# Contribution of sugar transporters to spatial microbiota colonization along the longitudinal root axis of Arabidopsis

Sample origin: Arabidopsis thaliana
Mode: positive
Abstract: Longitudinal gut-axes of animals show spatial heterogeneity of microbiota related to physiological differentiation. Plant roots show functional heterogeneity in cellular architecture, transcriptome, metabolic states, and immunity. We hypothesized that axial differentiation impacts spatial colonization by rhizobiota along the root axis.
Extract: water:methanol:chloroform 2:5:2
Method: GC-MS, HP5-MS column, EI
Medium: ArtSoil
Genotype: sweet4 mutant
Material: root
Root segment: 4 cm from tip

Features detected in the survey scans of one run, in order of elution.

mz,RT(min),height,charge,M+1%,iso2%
143.0,21.62,2.5e3,-,-,-
306.1,21.62,2.2e3,-,-,-
157.0,21.62,2.1e3,-,-,-
189.0,21.62,2.0e3,-,-,-
271.1,21.62,1.6e3,-,-,-
190.0,21.62,1.4e3,-,-,-
146.0,21.76,1.3e3,-,-,-
221.1,21.83,4.9e3,-,-,-
222.0,21.83,1.3e3,-,-,-
369.1,21.83,1.3e3,1,35,-
295.1,21.83,2.0e3,1,30,-
97.0,21.90,3.3e3,-,-,-
118.0,21.94,1.5e3,-,-,-
157.0,21.94,3.2e3,-,-,-
257.0,21.94,1.8e3,-,-,-
162.0,21.94,1.6e3,-,-,-
252.1,21.94,1.6e3,-,-,-
154.0,21.94,1.4e3,-,-,-
247.0,21.94,1.3e3,-,-,-
271.1,21.94,1.1e4,1,26,16
243.1,21.94,9.7e3,1,27,-
218.1,21.94,9.3e3,-,-,-
117.0,21.94,6.0e3,-,-,-
309.1,21.94,4.8e3,1,30,20
219.1,21.94,4.6e3,1,24,-
319.1,21.94,4.2e3,1,33,22
232.0,21.94,3.2e3,-,-,-
229.1,21.94,3.2e3,-,-,-
231.0,21.94,3.1e3,-,-,-
155.0,21.94,2.9e3,-,-,-
89.0,21.94,2.5e3,-,-,-
294.1,21.94,2.5e3,-,-,-
206.0,21.94,2.4e3,-,-,-
293.1,21.94,2.3e3,-,-,-
104.0,21.94,2.3e3,-,-,-
203.0,21.94,2.2e3,-,-,-
116.0,21.94,1.9e3,-,-,-
241.0,21.94,1.6e3,-,-,-
87.9,21.94,1.3e3,-,-,-
450.2,21.95,6.8e3,1,46,26
245.1,21.95,3.0e3,-,-,-
143.0,21.95,2.8e3,-,-,-
130.0,21.95,2.7e3,-,-,-
235.0,21.95,2.6e3,-,-,-
161.0,21.95,2.4e3,-,-,-
101.0,21.95,2.2e3,-,-,-
230.1,21.95,1.9e3,-,-,-
236.1,21.95,1.8e3,-,-,-
333.1,21.95,1.7e3,-,-,-
237.0,21.95,1.4e3,-,-,-
259.1,21.95,1.3e3,-,-,-
157.9,21.95,1.6e3,-,-,-
332.1,21.98,2.4e3,-,-,-
190.0,21.98,1.9e3,-,-,-
435.2,21.98,1.7e3,-,-,-
361.2,21.99,8.8e3,1,30,18
293.1,21.99,3.8e3,1,29,-
243.1,21.99,3.6e3,-,-,-
320.1,21.99,2.3e3,1,33,17
291.1,21.99,2.0e3,-,-,-
344.1,21.99,1.9e3,-,-,-
233.0,21.99,1.5e3,-,-,-
230.1,21.99,7.3e3,-,-,-
318.1,21.99,6.8e3,-,-,-
305.1,21.99,5.9e3,-,-,-
265.0,21.99,5.8e3,-,-,-
433.3,21.99,5.3e3,1,43,-
319.1,21.99,5.2e3,-,-,-
189.0,21.99,3.9e3,-,-,-
231.1,21.99,3.4e3,-,-,-
306.1,21.99,2.8e3,-,-,-
345.1,21.99,1.6e3,-,-,-
106.0,21.99,1.3e3,-,-,-
357.1,22.04,1.5e3,-,-,-
158.0,22.06,1.3e3,-,-,-
165.9,22.12,1.3e3,-,-,-
354.2,22.14,6.6e3,-,-,-
206.0,22.14,3.2e3,-,-,-
72.0,22.14,2.0e3,-,-,-
450.2,22.14,1.8e3,-,-,-
414.0,22.14,1.3e3,-,-,-
270.0,22.14,1.3e3,-,-,-
327.0,22.15,1.1e4,1,32,-
279.0,22.15,6.1e3,-,-,-
339.0,22.15,5.0e3,-,-,-
145.0,22.15,4.3e3,-,-,-
219.1,22.15,3.4e3,-,-,-
266.0,22.15,2.9e3,-,-,-
235.0,22.15,1.8e3,-,-,-
285.0,22.15,1.7e3,-,-,-
400.0,22.15,1.6e3,-,-,-
164.0,22.15,1.3e3,-,-,-
265.0,22.15,7.6e3,-,-,-
325.0,22.15,6.6e3,1,32,-
205.0,22.15,6.4e3,-,-,-
399.0,22.15,3.7e3,-,-,-
403.0,22.15,3.4e3,1,33,-
280.1,22.15,2.9e3,-,-,-
417.0,22.15,2.9e3,1,35,16
359.0,22.15,2.6e3,1,29,-
